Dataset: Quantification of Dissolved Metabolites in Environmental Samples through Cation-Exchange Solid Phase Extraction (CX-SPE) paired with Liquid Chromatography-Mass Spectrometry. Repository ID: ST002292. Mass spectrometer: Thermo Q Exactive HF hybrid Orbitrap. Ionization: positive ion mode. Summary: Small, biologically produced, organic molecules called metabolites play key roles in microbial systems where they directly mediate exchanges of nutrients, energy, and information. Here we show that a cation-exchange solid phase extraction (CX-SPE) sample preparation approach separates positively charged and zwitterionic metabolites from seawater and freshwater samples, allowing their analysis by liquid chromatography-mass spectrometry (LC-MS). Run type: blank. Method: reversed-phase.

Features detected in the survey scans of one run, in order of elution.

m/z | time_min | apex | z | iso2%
299.143 | 8.38 | 6.4e4 | - | -
256.137 | 8.38 | 2.9e5 | 1 | -
221.085 | 8.38 | 8.7e4 | - | -
280.137 | 8.38 | 6.8e4 | - | -
314.139 | 8.38 | 6.5e4 | - | -
208.558 | 8.38 | 6.0e4 | - | -
201.570 | 8.38 | 5.5e4 | - | -
364.089 | 8.38 | 5.1e4 | - | -
192.583 | 8.38 | 5.0e4 | - | -
183.989 | 8.39 | 4.9e4 | - | -
247.133 | 8.39 | 4.9e4 | - | -
315.159 | 8.41 | 6.3e4 | - | -
175.148 | 8.41 | 7.3e4 | - | -
229.180 | 8.41 | 6.1e4 | - | -
274.257 | 8.41 | 5.7e4 | - | -
250.178 | 8.42 | 3.0e5 | - | -
195.115 | 8.42 | 6.3e4 | - | -
169.017 | 8.42 | 5.5e4 | - | -
273.254 | 8.43 | 3.0e5 | - | -
102.092 | 8.43 | 1.5e5 | - | -
193.159 | 8.43 | 1.1e5 | - | -
528.131 | 8.43 | 6.2e4 | - | -
211.169 | 8.43 | 1.1e5 | - | -
442.202 | 8.43 | 8.0e4 | - | -
267.102 | 8.43 | 6.4e4 | - | -
109.102 | 8.44 | 6.6e4 | - | -
227.983 | 8.44 | 5.3e4 | - | -
251.107 | 8.45 | 1.3e5 | 1 | -
223.112 | 8.45 | 6.6e4 | - | -
174.602 | 8.45 | 5.5e4 | - | -
269.118 | 8.46 | 8.9e4 | - | -
319.133 | 8.46 | 1.4e5 | 1 | -
354.170 | 8.46 | 7.0e4 | - | -
333.206 | 8.46 | 5.8e4 | - | -
211.076 | 8.47 | 3.3e5 | 1 | -
102.092 | 8.47 | 1.4e5 | - | -
95.086 | 8.47 | 6.4e4 | - | -
285.112 | 8.47 | 5.1e4 | - | -
207.068 | 8.47 | 5.0e4 | - | -
220.070 | 8.48 | 4.9e4 | - | -
